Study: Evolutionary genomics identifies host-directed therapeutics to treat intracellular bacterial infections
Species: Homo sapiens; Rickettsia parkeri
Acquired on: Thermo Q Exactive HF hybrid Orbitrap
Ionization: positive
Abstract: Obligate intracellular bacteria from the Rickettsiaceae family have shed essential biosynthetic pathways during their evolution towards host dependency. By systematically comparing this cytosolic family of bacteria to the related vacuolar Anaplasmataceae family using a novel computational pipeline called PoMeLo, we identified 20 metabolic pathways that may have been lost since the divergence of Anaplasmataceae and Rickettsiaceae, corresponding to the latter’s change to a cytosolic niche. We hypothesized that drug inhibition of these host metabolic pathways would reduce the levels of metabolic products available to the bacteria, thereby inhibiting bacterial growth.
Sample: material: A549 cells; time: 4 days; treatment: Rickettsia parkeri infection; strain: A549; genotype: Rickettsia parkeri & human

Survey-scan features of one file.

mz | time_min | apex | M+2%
505.5192 | 9.93 | 3.1e5 | -
291.1299 | 9.93 | 3.0e5 | -
504.9174 | 9.94 | 2.2e6 | -
504.7169 | 9.94 | 1.5e6 | -
88.0757 | 9.94 | 7.0e5 | -
630.8950 | 9.94 | 3.7e5 | -
411.2303 | 9.94 | 2.7e5 | -
271.6866 | 9.94 | 2.7e5 | -
319.1613 | 9.94 | 2.6e5 | -
508.2856 | 9.94 | 6.4e5 | -
252.1691 | 9.94 | 4.0e5 | -
187.6416 | 9.94 | 2.4e5 | -
252.1626 | 9.95 | 6.0e5 | -
339.1929 | 9.95 | 4.3e5 | -
603.3526 | 9.95 | 2.5e5 | -
340.0808 | 9.96 | 2.5e6 | -
476.2778 | 9.96 | 1.7e6 | -
118.0862 | 9.96 | 1.6e6 | -
529.2897 | 9.96 | 1.1e6 | -
309.1654 | 9.96 | 4.3e5 | -
499.1112 | 9.96 | 2.7e5 | -
427.9215 | 9.97 | 6.5e5 | -
180.0879 | 9.97 | 5.3e5 | -
793.4303 | 9.97 | 4.9e5 | -
517.9356 | 9.97 | 3.5e5 | -
499.3114 | 9.97 | 2.9e5 | -
430.2405 | 9.97 | 2.5e5 | -
658.3555 | 9.97 | 2.3e5 | -
631.1461 | 9.97 | 2.3e5 | -
287.1629 | 9.97 | 2.2e5 | -
554.0783 | 9.97 | 1.4e6 | -
187.0001 | 9.97 | 1.4e6 | -
321.1768 | 9.97 | 1.3e6 | -
451.1671 | 9.97 | 7.0e5 | -
431.2977 | 9.97 | 3.7e5 | -
204.0267 | 9.97 | 2.7e5 | -
835.0734 | 9.97 | 2.4e5 | -
133.0278 | 9.98 | 2.5e5 | -
100.0757 | 9.99 | 1.9e6 | -
61.0398 | 9.99 | 7.8e5 | -
